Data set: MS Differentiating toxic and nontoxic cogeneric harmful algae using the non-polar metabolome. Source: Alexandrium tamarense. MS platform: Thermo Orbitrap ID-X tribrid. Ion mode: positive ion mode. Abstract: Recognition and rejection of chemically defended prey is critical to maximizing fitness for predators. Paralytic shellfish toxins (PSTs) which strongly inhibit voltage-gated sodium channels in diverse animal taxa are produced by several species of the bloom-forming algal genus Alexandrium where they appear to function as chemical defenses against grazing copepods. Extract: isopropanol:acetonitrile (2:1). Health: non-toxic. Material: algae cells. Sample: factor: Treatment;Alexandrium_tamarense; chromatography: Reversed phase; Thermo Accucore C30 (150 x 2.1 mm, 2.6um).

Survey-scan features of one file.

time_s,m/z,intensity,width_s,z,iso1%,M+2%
127,682.215,9.0e5,4,1,40,16
127,532.384,6.4e5,3,1,27,-
127,473.345,6.4e5,3,-,-,-
127,659.199,6.3e5,3,1,43,42
127,623.177,5.5e5,3,1,49,-
127,655.204,4.0e5,4,1,43,-
127,433.274,3.6e5,4,-,-,-
127,629.515,3.5e5,3,-,-,-
127,1280.360,3.4e5,3,-,-,-
127,377.326,3.3e5,6,-,-,-
127,635.467,1.9e6,3,1,41,-
127,653.477,1.2e6,3,1,44,-
127,663.170,1.0e6,4,1,42,14
127,676.553,6.6e5,2,-,-,-
127,626.426,5.7e5,4,1,28,-
127,658.542,5.5e5,3,-,-,-
127,634.470,5.0e5,2,-,-,-
127,760.536,4.7e5,3,1,59,-
127,886.568,4.7e5,4,1,51,-
127,496.421,4.2e5,4,1,30,-
127,478.410,3.1e5,3,-,-,-
128,424.363,2.6e6,3,1,25,-
128,735.498,1.4e6,2,1,47,-
128,774.515,1.4e6,3,1,53,11
128,730.543,1.0e6,3,1,44,-
128,429.319,9.4e5,3,1,26,-
128,1219.783,7.3e5,3,1,81,31
128,758.574,4.8e5,2,1,52,-
128,452.395,4.6e5,3,-,-,-
128,407.337,4.5e5,2,-,-,-
128,900.583,3.7e5,4,-,-,-
128,399.377,3.6e5,2,-,-,-
128,734.502,3.5e5,3,-,-,-
128,1241.764,3.3e5,3,1,56,-
128,618.379,1.8e6,3,1,44,-
128,385.292,1.1e6,2,-,-,-
128,576.332,9.0e5,3,1,35,-
128,364.306,8.1e5,3,-,-,-
128,748.553,7.1e5,2,-,-,-
128,632.395,6.7e5,3,1,48,-
128,336.326,6.0e5,3,-,-,-
128,392.314,5.5e5,3,-,-,-
128,408.368,5.4e5,3,-,-,-
128,696.468,4.7e5,3,1,61,-
128,753.509,4.6e5,2,1,50,-
128,415.389,3.6e5,3,-,-,-
128,451.263,3.1e5,2,-,-,-
129,835.529,2.0e6,3,1,50,18
129,380.337,1.6e6,3,-,-,-
129,531.274,1.1e6,3,1,30,-
129,363.311,1.1e6,3,1,22,-
129,548.301,1.0e6,3,1,34,-
129,853.540,7.5e5,2,1,82,45
129,475.280,6.9e5,3,-,-,-
129,474.778,6.7e5,3,1,28,-
129,834.533,5.6e5,4,-,-,-
129,878.641,5.0e5,4,1,54,-
129,660.429,5.0e5,4,-,-,-
129,364.342,4.9e5,3,-,-,-
129,675.267,4.9e5,3,-,-,-
129,596.416,3.3e5,2,-,-,-
129,922.667,3.2e5,2,-,-,-
129,341.266,3.1e5,4,-,-,-
129,696.447,2.8e5,3,-,-,-
129,403.284,2.7e6,4,1,21,-
129,1055.622,1.4e6,3,1,78,33
129,866.530,1.2e6,4,1,53,-
129,319.284,1.2e6,3,1,23,-
129,473.779,1.1e6,3,2,39,-
129,870.573,1.0e6,3,1,60,-
129,523.795,9.5e5,3,2,58,-
129,524.794,8.7e5,3,2,61,-
129,336.311,8.3e5,3,1,29,-
129,830.574,8.1e5,3,1,57,-
129,590.351,7.9e5,3,1,46,-
129,311.237,7.6e5,3,-,-,-
129,848.585,6.7e5,3,1,65,-
129,852.478,6.6e5,3,1,53,-
129,367.263,5.8e5,4,-,-,-
129,1279.247,3.7e5,2,-,-,-
129,517.310,3.5e5,3,-,-,-
129,595.306,3.4e5,2,-,-,-
129,978.542,3.3e5,7,1,53,-
129,1289.573,3.3e5,3,-,-,-
129,374.303,3.0e5,4,-,-,-
129,674.259,3.0e5,3,-,-,-
129,664.361,2.9e5,4,-,-,-
129,630.353,2.8e5,5,-,-,-
130,755.521,2.0e6,3,1,61,10
130,1283.701,1.9e6,3,1,82,40
130,535.321,1.9e6,3,1,36,-
130,630.379,1.8e6,3,1,44,-
130,531.802,1.8e6,2,2,72,-
130,530.803,1.3e6,4,2,70,-
130,480.787,1.3e6,3,2,53,-
130,1242.749,1.2e6,3,1,75,36
130,481.786,1.2e6,3,2,55,-
130,704.452,9.2e5,4,1,64,-
130,834.615,6.6e5,3,1,58,-
130,595.342,6.5e5,3,1,49,-
130,758.520,5.9e5,2,-,-,-
130,690.437,5.8e5,4,1,59,-
130,173.448,5.6e5,2,-,-,-
130,662.405,4.9e5,3,-,-,-
130,692.473,4.8e5,3,-,-,-
130,669.319,4.5e5,3,1,30,-
130,446.307,4.5e5,4,-,-,-
130,571.342,4.5e5,4,1,45,-
130,858.605,3.8e5,3,-,-,-
130,689.416,3.4e5,3,-,-,-
130,1306.777,3.4e5,3,1,91,43
130,642.479,3.1e5,2,-,-,-
130,293.226,3.1e5,3,-,-,-
130,487.795,2.1e6,3,2,59,-
130,537.811,1.9e6,3,2,81,-
130,488.794,1.8e6,3,2,53,-
130,538.810,1.7e6,3,2,104,-
130,790.589,1.1e6,3,1,40,-
130,352.321,1.0e6,6,1,31,-
130,859.449,9.7e5,3,1,53,-
130,1220.767,9.6e5,3,1,80,33
130,636.479,6.9e5,2,-,-,-
130,968.555,6.7e5,8,1,87,-
130,642.458,6.3e5,3,1,39,-
130,880.509,6.2e5,4,1,37,-
130,659.287,5.5e5,3,-,-,-
130,312.362,5.0e5,3,-,-,-
130,818.505,4.4e5,6,-,-,-
130,1237.793,4.3e5,3,1,80,-
130,1312.719,4.2e5,2,-,-,-
130,928.563,4.1e5,6,-,-,-
130,710.395,3.7e5,2,-,-,-
130,181.122,3.6e5,4,-,-,-
131,675.401,1.6e6,4,-,-,-
131,702.536,1.5e6,3,1,55,-
131,882.525,6.0e5,3,1,39,-
131,629.347,3.5e5,3,-,-,-
131,681.343,2.9e5,3,-,-,-
131,624.426,2.8e5,3,-,-,-
132,658.510,2.1e6,3,1,37,-
132,353.389,2.0e6,3,1,23,-
132,746.563,1.2e6,4,1,32,-
132,510.364,6.7e5,3,-,-,-
132,792.505,6.5e5,3,1,46,-
132,818.542,6.3e5,8,1,41,-
132,918.573,5.7e5,8,1,71,-
132,530.405,5.2e5,3,-,-,-
132,554.426,4.8e5,3,-,-,-
132,601.425,4.4e5,3,-,-,-
132,420.332,4.0e5,2,-,-,-
132,369.348,3.9e5,3,-,-,-
132,823.461,3.8e5,5,-,-,-
132,651.228,3.7e5,3,-,-,-
132,1256.581,3.7e5,2,1,125,-
132,669.256,2.7e6,4,1,46,10
132,964.563,1.7e6,9,1,68,22
132,962.547,1.4e6,3,1,62,-
132,1217.389,1.0e6,3,1,98,45
132,674.463,6.4e5,3,-,-,-
132,889.612,5.5e5,2,1,48,-
132,788.531,4.7e5,4,1,50,-
132,880.594,4.5e5,4,1,73,-
132,967.503,4.3e5,4,1,63,-
132,650.225,3.8e5,3,-,-,-
132,513.357,3.8e5,3,-,-,-
132,627.209,3.8e5,3,-,-,-
132,934.662,3.2e5,3,-,-,-
133,614.484,1.8e6,4,1,37,-
133,584.416,1.0e6,3,1,35,-
133,615.404,7.6e5,7,-,-,-
133,640.204,6.7e5,3,1,45,-
133,523.374,6.4e5,3,1,33,-
133,985.513,6.1e5,6,1,64,21
133,576.426,5.3e5,3,1,30,-
133,969.518,5.3e5,9,-,-,-
133,868.524,4.5e5,6,-,-,-
133,862.568,3.9e5,4,1,48,21
133,631.180,3.7e5,4,1,41,-
133,844.557,3.3e5,4,1,71,-
133,665.500,2.9e5,3,2,108,-
133,570.458,2.5e6,3,1,29,-
133,369.384,1.1e6,3,1,23,-
133,804.562,5.6e5,4,-,-,-
133,936.583,4.2e5,13,1,69,-
133,433.274,3.2e5,4,-,-,-
133,403.353,3.1e5,8,-,-,-
133,878.563,2.8e5,9,-,-,-
134,914.599,8.2e5,4,1,68,-
134,820.557,5.2e5,6,1,60,-
134,822.467,3.6e5,2,-,-,-
134,664.418,2.5e6,3,1,40,-
134,526.431,2.4e6,3,1,34,-
134,430.389,1.4e6,3,1,27,-
134,788.567,1.2e6,3,1,54,-
134,896.625,9.5e5,3,1,44,-
134,519.409,8.6e5,3,-,-,-
134,694.521,4.2e5,2,2,74,-
134,864.514,4.1e5,4,1,54,-
134,847.487,3.5e5,4,1,71,-
134,970.522,3.2e5,4,-,-,-
